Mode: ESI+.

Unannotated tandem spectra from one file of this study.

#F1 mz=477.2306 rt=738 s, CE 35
150.8889/0.07
157.9035/0.07
178.2295/0.17
216.0143/0.07
233.0297/0.05
260.1056/0.07
273.0512/0.07
291.1536/0.66
301.1133/0.33
327.7099/0.07
377.8711/0.08
397.0620/0.10
397.0926/0.13
415.1051/0.13
416.2082/0.66
416.2445/1.00
419.1359/0.12
424.9135/0.08
431.0050/0.72
431.0430/0.97
439.0067/0.07
447.1974/0.08
447.7244/0.10
448.9911/0.09
449.0501/0.36
459.2961/0.35
460.2555/0.07
467.9184/0.09

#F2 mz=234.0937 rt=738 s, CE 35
139.0550/0.05
161.0604/0.05
161.0688/0.06
174.0773/0.08
181.0570/0.07
181.0671/0.07
183.0725/0.65
183.0830/0.72
205.0846/1.00
225.0813/0.05
225.0955/0.05

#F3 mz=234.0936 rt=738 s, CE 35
139.0549/0.05
152.0632/0.04
161.0603/0.05
181.0569/0.06
181.0671/0.07
183.0829/0.64
205.0971/1.00

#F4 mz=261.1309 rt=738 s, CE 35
136.0756/1.00
137.0788/0.07
147.0440/0.15
155.0813/0.18
182.0811/0.16
216.0325/0.07
216.1017/0.06
216.1132/0.22
217.1168/0.06
219.8977/0.18
219.9813/0.10
233.1282/0.65
234.1319/0.07
237.9083/0.23
237.9919/0.69
238.9955/0.04
239.0496/0.05
242.1177/0.04
243.0641/0.04
243.1017/0.13
243.1153/0.06
243.1377/0.04
244.0964/0.10
244.1186/0.04
245.1200/0.05
256.0023/0.13

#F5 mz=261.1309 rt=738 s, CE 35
136.0757/0.60
141.0910/0.09
147.0439/0.07
155.0813/0.10
182.0808/0.08
183.0467/0.09
188.1180/0.07
201.0499/0.08
216.0326/0.68
216.1130/0.34
217.1055/0.07
217.1164/0.07
219.8978/0.81
219.9570/0.07
233.1061/0.15
233.1281/0.40
237.9083/1.00
238.0392/0.06
243.0138/0.08
243.0620/0.07
243.1011/0.44
243.1153/0.16
243.1380/0.14
243.2106/0.09
244.0629/0.06
244.0970/0.10
244.1190/0.08
255.9187/0.07

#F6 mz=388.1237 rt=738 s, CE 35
178.0614/0.29
193.1265/0.06
196.0611/0.14
196.0727/0.36
211.1010/0.05
211.1232/0.06
211.1365/0.14
211.1474/0.05
213.0823/0.11
213.0958/0.23
329.0643/0.05
353.0703/0.56
353.0983/1.00
354.0736/0.05
354.1018/0.09
371.0796/0.37
371.1097/0.61
371.1904/0.08
371.2100/0.22
371.2640/0.07
372.1136/0.05
372.2133/0.08
372.2434/0.15

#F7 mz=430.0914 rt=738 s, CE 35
141.0680/0.12
165.0688/0.14
174.0251/0.64
177.0584/0.16
177.0691/0.17
188.0854/0.15
195.0690/0.28
195.0804/0.46
221.0470/0.13
221.0606/0.33
229.0874/0.13
239.0566/0.36
239.0721/0.80
240.0229/0.25
240.0383/0.54
253.1308/0.12
253.1474/0.26
255.0514/0.70
255.0692/0.45
257.0660/0.48
257.0834/0.96
296.0784/0.12
314.0190/0.22
314.0423/0.49
332.0283/0.57
332.0539/1.00
413.0638/0.59
413.0985/1.00

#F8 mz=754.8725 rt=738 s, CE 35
300.1553/0.26
396.2240/0.07
424.2187/0.53
425.2221/0.09
454.2294/0.10
521.2714/0.44
522.2740/0.10
551.2819/0.56
552.2843/0.14
605.2985/0.09
605.7998/0.07
608.3032/0.06
634.3186/0.18
635.3216/0.04
653.8237/0.10
654.3260/0.05
673.3300/0.08
691.3403/1.00
692.3433/0.32
702.3501/0.06
721.3508/0.29
722.3537/0.06
745.8671/0.18
746.3690/0.04

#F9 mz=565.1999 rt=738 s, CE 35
443.1429/0.05
443.1818/0.06
505.0387/0.05
505.0856/0.08
525.7173/0.04
534.1700/0.56
534.2223/0.71
534.6718/0.45
534.7238/0.68
535.1712/0.19
535.2236/0.29
542.1668/0.17
542.2207/0.25
542.6684/0.09
542.7217/0.14
543.1714/0.07
543.2259/0.09
547.1591/0.19
547.2130/0.30
547.6604/0.11
547.7145/0.17
556.1632/0.39
556.6644/0.79
556.7203/1.00
557.1640/0.12
557.2196/0.18

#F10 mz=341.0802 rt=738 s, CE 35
261.1304/1.00

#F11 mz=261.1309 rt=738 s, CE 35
182.0759/0.46
182.0862/0.52
203.1272/0.10
203.1400/0.11
215.1119/0.12
216.1071/0.21
216.1193/0.19
234.0266/0.15
234.0410/0.14
234.0713/0.41
234.0862/0.43
237.8762/0.13
237.8899/0.26
237.9006/1.00
237.9162/0.98
237.9847/0.13
238.0217/0.10
239.0322/0.35
239.0480/0.37
243.0947/0.21
243.1068/0.30
243.1293/0.34
243.1453/0.14
244.0885/0.20
244.1045/0.17
255.9103/0.42
255.9275/0.42
255.9943/0.10

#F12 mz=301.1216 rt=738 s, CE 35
138.0947/1.00
139.0981/0.05
257.1155/0.07
257.1330/0.06
283.1004/0.08
283.1214/0.11
283.1646/0.09
283.1853/0.11

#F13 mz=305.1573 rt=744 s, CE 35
129.0656/0.11
130.0652/0.88
131.0686/0.18
137.0596/0.18
148.0602/0.08
158.0600/0.23
172.0757/0.21
215.1278/0.49
216.1314/0.09
259.1091/0.14
260.0904/0.09
276.8969/0.10
281.8742/0.07
283.0115/0.09
283.0485/0.19
286.1195/0.19
286.1472/0.08
287.0842/0.11
287.1029/0.40
287.1242/0.14
287.1649/0.06
288.0853/1.00
288.1058/0.14
288.1251/0.12
289.0379/0.31
289.0870/0.06
301.0592/0.10
305.1571/0.18

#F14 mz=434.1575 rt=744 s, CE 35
151.0334/0.11
168.0514/1.00
169.0548/0.06
187.0752/0.04
222.1096/0.12
240.1053/0.10
240.1210/0.20
241.1243/0.09
258.1151/0.41
259.1358/0.07
326.0643/0.04
326.0890/0.07
344.1009/0.06
362.1124/0.15
394.0027/0.05
394.0356/0.08
412.0120/0.06
412.0478/0.09
416.2725/0.65
417.1298/0.06
417.1659/0.11

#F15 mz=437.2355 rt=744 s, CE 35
170.0577/0.39
171.0610/0.18
187.0059/0.14
260.1313/0.16
261.0804/0.14
261.1157/0.17
261.1350/0.21
275.0259/0.31
305.1664/0.13
331.1838/0.14
336.0496/0.15
349.1948/0.19
378.0322/0.39
378.0670/0.44
379.1140/0.66
379.1491/0.12
393.1904/0.60
393.2233/1.00
394.1212/0.16
396.0393/0.39
396.0736/0.18
414.0483/0.43
419.0906/0.30
419.1631/0.15
419.2420/0.17
419.2792/0.20

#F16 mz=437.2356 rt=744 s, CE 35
379.0711/1.00
418.9659/0.78
419.9171/0.58

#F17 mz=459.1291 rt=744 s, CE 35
327.0567/1.00
327.9981/0.10

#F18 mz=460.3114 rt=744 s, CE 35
415.1930/1.00
416.1162/0.13

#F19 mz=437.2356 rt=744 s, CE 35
275.0262/0.29
349.1946/0.18
378.0323/0.34
378.0669/0.39
379.1134/0.46
379.1484/0.92
393.1905/0.47
393.2234/1.00
394.1207/0.22
396.0384/0.32
396.0739/0.16
414.0485/0.42
419.0910/0.24
419.2430/0.18
419.2797/0.22

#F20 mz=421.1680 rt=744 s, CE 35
363.1455/1.00
364.1780/0.10

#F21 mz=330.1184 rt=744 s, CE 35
154.0888/1.00
155.0923/0.06

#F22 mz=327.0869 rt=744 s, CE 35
182.0531/0.10
208.0333/1.00
209.0366/0.05

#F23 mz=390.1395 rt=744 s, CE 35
137.0619/1.00
138.0653/0.06
180.0773/0.11
197.0734/0.10
197.0851/0.09
213.0827/0.17
213.0959/0.72
214.0863/0.11
214.0992/0.31
214.1119/0.14
239.1816/0.04
337.0767/0.14
337.1024/0.25
360.1960/0.11
360.2251/0.18
372.2437/0.09
373.1293/0.05
373.1619/0.05

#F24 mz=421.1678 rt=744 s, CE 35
363.0721/1.00
364.0457/0.06
364.0512/0.05

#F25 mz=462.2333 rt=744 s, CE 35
141.0204/0.08
159.0314/0.06
227.1188/0.43
227.1331/1.00
228.1364/0.07
243.0401/0.27
243.0559/0.57
261.0498/0.35
261.0674/0.72
262.0707/0.04
286.1162/0.07
286.9846/0.04
287.0971/0.06
320.1199/0.05
320.1437/0.10
328.1002/0.06
329.0684/0.08
329.0948/0.09
330.0704/0.13
330.0976/0.19
403.1404/0.16
403.1741/0.26
444.2002/0.11
444.2396/0.16

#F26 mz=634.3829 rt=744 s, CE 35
203.1021/0.31
203.1141/0.77
204.1175/0.05
220.1277/0.42
220.1414/1.00
221.1443/0.06
327.2107/0.04
416.2362/0.12
416.2717/0.19

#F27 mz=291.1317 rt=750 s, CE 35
85.0299/0.07
151.0517/0.08
152.0355/0.16
168.1064/0.21
211.0276/0.20
211.0406/0.22
231.1155/0.07
231.1302/0.07
245.0875/0.06
248.0260/0.34
248.0425/0.36
249.0339/0.16
249.0505/0.16
249.9712/0.09
249.9873/0.10
267.9810/0.21
267.9991/0.18
268.9862/0.06
269.0236/0.09
269.0418/0.07
273.1036/0.10
273.1323/0.09
274.0842/0.17
274.0960/1.00
274.1148/0.99
274.1361/0.10
275.0990/0.09
275.1181/0.08

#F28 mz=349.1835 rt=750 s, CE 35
130.0651/0.08
146.0598/0.06
174.0549/0.34
246.0450/0.06
248.0340/0.10
249.1233/0.18
250.0708/0.05
251.0226/0.13
261.0533/0.27
262.0137/0.11
262.0533/0.08
263.0578/0.51
269.0327/0.22
302.9843/0.19
306.0651/0.06
307.0474/0.08
308.9627/0.05
314.0657/0.31
320.0554/0.14
320.9947/0.11
331.1297/0.04
331.1901/0.04
332.0765/1.00
332.1132/0.05
332.1515/0.05
349.1833/0.34

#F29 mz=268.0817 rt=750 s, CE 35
84.0459/0.21
95.0873/0.10
121.0310/0.96
122.0344/0.12
123.0832/0.33
129.0688/0.19
130.0465/0.38
130.0529/0.12
140.1103/0.14
148.0640/0.91
184.0127/0.12
184.0233/0.13
189.0465/0.11
189.0576/0.12
193.0800/0.12
193.0915/0.13
222.0691/0.16
222.0831/0.17
225.9613/0.32
225.9755/0.32
249.1033/0.18
250.0627/0.68
250.0793/0.71
250.0982/0.11
251.1320/0.18
251.1473/0.21
252.1145/1.00
252.1315/1.00

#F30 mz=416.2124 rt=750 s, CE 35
353.1642/0.08
354.1953/0.05
399.2001/1.00
399.2265/0.05
